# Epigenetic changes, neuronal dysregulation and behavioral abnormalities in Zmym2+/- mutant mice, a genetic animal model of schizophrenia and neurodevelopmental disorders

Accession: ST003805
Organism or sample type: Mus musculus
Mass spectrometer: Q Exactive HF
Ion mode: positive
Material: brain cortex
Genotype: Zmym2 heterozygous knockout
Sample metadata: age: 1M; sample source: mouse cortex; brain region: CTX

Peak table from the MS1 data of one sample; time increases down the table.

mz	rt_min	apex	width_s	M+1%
182.985	5.97	7.0e5	2	6
74.096	5.97	2.8e5	25	-
196.170	5.98	9.9e5	6	-
124.087	5.98	1.8e6	4	-
214.253	5.98	6.8e5	1	-
72.566	5.98	6.6e5	3	-
72.566	5.98	5.1e5	3	-
232.254	5.98	3.3e5	1	-
213.114	5.98	2.7e5	32	-
146.980	5.98	1.3e6	3	-
182.985	5.99	6.4e5	2	-
554.287	5.99	4.3e5	4	-
402.357	5.99	4.0e5	3	25
288.280	5.99	3.1e5	13	-
215.256	6.00	3.8e5	1	-
284.331	6.00	6.5e5	3	-
266.075	6.01	1.4e6	2	-
111.092	6.01	5.7e5	6	-
214.253	6.01	2.5e6	3	-
473.333	6.01	2.8e5	3	27
318.300	6.03	5.6e5	4	20
159.113	6.03	4.4e5	23	-
165.114	6.04	2.3e6	7	-
266.075	6.04	1.8e6	5	11
196.170	6.04	1.0e6	5	-
231.135	6.04	9.1e5	46	-
509.160	6.04	7.9e5	4	22
282.048	6.04	6.8e5	8	-
111.092	6.04	6.6e5	2	-
72.071	6.04	3.3e5	16	-
113.048	6.04	3.2e5	5	-
245.090	6.04	3.2e5	5	-
156.138	6.04	3.9e5	16	-
108.081	6.04	2.7e5	26	-
116.107	6.05	4.5e5	3	-
272.150	6.05	6.7e5	32	15
166.098	6.06	6.7e5	11	-
332.316	6.06	2.5e5	25	-
100.076	6.06	2.2e6	15	-
182.985	6.06	6.5e5	8	8
114.066	6.06	4.8e5	4	-
288.281	6.06	3.7e5	8	-
124.087	6.07	2.4e6	5	-
165.114	6.07	2.2e6	1	-
141.959	6.07	4.0e5	30	-
123.056	6.08	5.0e5	2	-
188.201	6.08	2.7e5	3	11
262.237	6.08	3.3e5	4	15
100.076	6.09	2.0e6	1	-
111.092	6.09	7.3e5	1	-
365.105	6.10	4.7e5	4	15
101.071	6.10	3.0e5	10	-
100.076	6.10	2.1e6	4	-
196.170	6.10	9.6e5	3	-
198.185	6.11	1.7e6	8	-
277.089	6.11	1.7e6	3	10
291.070	6.11	4.1e5	4	12
159.028	6.11	3.3e5	3	-
165.114	6.11	2.3e6	4	-
130.159	6.11	1.7e6	1	-
293.063	6.11	4.9e5	3	11
307.044	6.11	3.4e5	3	-
172.206	6.11	2.8e5	3	13
322.274	6.11	2.7e5	3	19
111.092	6.12	7.0e5	1	-
125.071	6.12	7.3e5	2	-
116.107	6.12	9.9e5	5	-
146.980	6.13	1.9e6	8	5
182.190	6.13	3.9e5	3	17
131.163	6.13	1.7e6	1	-
108.011	6.13	6.2e5	1	-
194.093	6.13	6.1e5	9	-
148.004	6.13	5.8e5	2	-
137.046	6.14	1.6e6	3	-
116.107	6.14	1.2e6	3	-
123.056	6.14	5.3e5	5	-
471.183	6.14	3.8e5	2	22
132.077	6.14	2.7e5	7	-
566.345	6.14	2.6e5	5	28
455.188	6.14	3.2e5	2	19
167.049	6.15	8.2e5	1	-
228.098	6.16	1.1e6	3	11
258.108	6.16	2.6e5	3	-
165.114	6.16	2.1e6	8	10
244.227	6.16	3.2e5	2	-
288.253	6.16	3.1e5	3	-
228.268	6.16	3.0e5	3	19
203.139	6.16	2.9e5	3	-
108.011	6.16	2.9e6	1	-
334.295	6.16	1.1e6	3	24
318.300	6.17	7.0e5	3	-
126.018	6.17	6.6e5	2	-
126.014	6.17	4.8e5	1	-
122.097	6.18	3.1e5	38	-
760.108	6.19	2.4e5	4	-
143.049	6.19	2.6e6	2	-
518.093	6.19	6.9e5	4	-
629.078	6.19	3.8e5	4	-
751.094	6.20	2.4e6	4	29
505.057	6.20	2.4e5	4	-
688.587	6.20	1.8e6	3	56
689.088	6.20	7.4e5	3	54
751.595	6.20	5.2e5	2	133
768.121	6.20	3.5e5	3	-
167.049	6.20	2.5e6	5	-
127.019	6.20	1.6e6	6	11
378.047	6.20	1.2e6	5	-
760.606	6.20	3.2e5	3	66
143.049	6.21	2.8e6	2	-
252.036	6.21	1.4e6	5	-
697.100	6.21	6.7e5	3	46
759.607	6.21	4.0e5	3	-
628.075	6.21	2.2e6	4	-
626.581	6.21	2.7e5	4	53
116.107	6.22	1.2e6	3	-
432.280	6.22	4.5e5	4	-
252.033	6.22	4.5e5	3	-
467.332	6.22	4.4e5	4	-
255.028	6.22	2.8e5	4	-
530.324	6.22	8.7e5	4	34
377.055	6.22	5.5e5	4	42
168.044	6.22	3.9e5	4	-
150.000	6.22	3.4e5	9	-
80.964	6.22	2.7e5	5	-
466.329	6.23	1.5e6	4	-
403.010	6.23	3.2e5	5	-
146.980	6.24	2.4e6	3	-
224.113	6.24	8.9e5	4	-
141.000	6.24	2.6e5	15	-
86.060	6.25	2.7e5	8	-
137.046	6.25	2.6e6	2	-
100.076	6.25	2.0e6	2	-
773.076	6.26	4.2e5	5	-
464.313	6.26	1.8e6	4	24
240.109	6.26	8.6e5	4	13
504.299	6.26	3.4e5	3	-
111.092	6.27	1.0e6	12	-
523.048	6.27	7.2e5	4	-
103.956	6.27	5.2e5	8	-
163.978	6.27	6.6e5	5	-
136.062	6.27	2.4e5	12	-
398.033	6.28	1.2e6	5	7
236.164	6.28	6.8e5	3	18
273.018	6.28	3.4e5	8	-
570.282	6.28	1.9e6	4	30
112.051	6.28	1.9e6	5	-
244.093	6.28	1.4e6	7	11
130.050	6.28	1.2e6	3	-
128.026	6.28	1.0e6	3	-
144.175	6.28	5.8e5	2	-
87.055	6.28	3.9e5	3	-
384.114	6.28	2.8e5	3	-
585.555	6.28	2.6e5	3	38
125.084	6.28	2.4e5	1	-
220.968	6.29	2.5e5	6	-
304.248	6.29	2.5e5	5	27
127.025	6.29	2.7e6	2	-
101.071	6.30	1.8e6	1	-
198.037	6.30	8.0e5	2	-
284.099	6.30	6.8e5	7	13
184.073	6.30	5.4e5	4	-
127.073	6.30	5.3e5	3	-
84.044	6.30	4.1e5	8	-
147.076	6.30	1.3e6	4	-
196.170	6.30	9.5e5	2	-
126.066	6.30	4.8e5	4	-
152.057	6.30	4.4e5	6	-
125.084	6.30	3.0e5	2	-
198.185	6.31	1.6e6	3	-
194.093	6.31	9.7e5	6	-
268.104	6.31	7.6e5	8	11
198.097	6.31	4.5e5	3	-
176.055	6.31	3.4e5	3	-
269.088	6.31	1.2e6	5	12
132.077	6.31	2.6e5	16	-
219.027	6.32	1.2e6	5	-
134.045	6.32	4.7e5	5	-
244.079	6.32	1.6e6	5	9
111.092	6.32	1.1e6	3	-
383.116	6.32	1.1e6	4	-
130.050	6.32	1.0e6	2	-
184.073	6.32	5.9e5	4	-
265.082	6.32	3.2e5	3	-
104.071	6.32	3.0e5	11	-
147.076	6.33	1.1e6	2	-
403.010	6.33	3.1e5	4	-
128.018	6.34	1.4e6	2	-
187.079	6.34	2.9e5	5	-
137.046	6.34	2.7e6	2	-
204.056	6.34	2.4e6	3	-
198.185	6.34	1.6e6	3	-
504.307	6.34	4.8e5	3	28
125.084	6.34	2.6e5	1	-
87.055	6.35	6.1e5	4	-
480.308	6.36	2.3e6	4	25
112.051	6.36	1.4e6	4	-
198.037	6.36	1.3e6	5	-
221.092	6.36	6.2e5	4	-
203.057	6.36	4.2e5	3	-
114.066	6.36	6.9e5	9	-
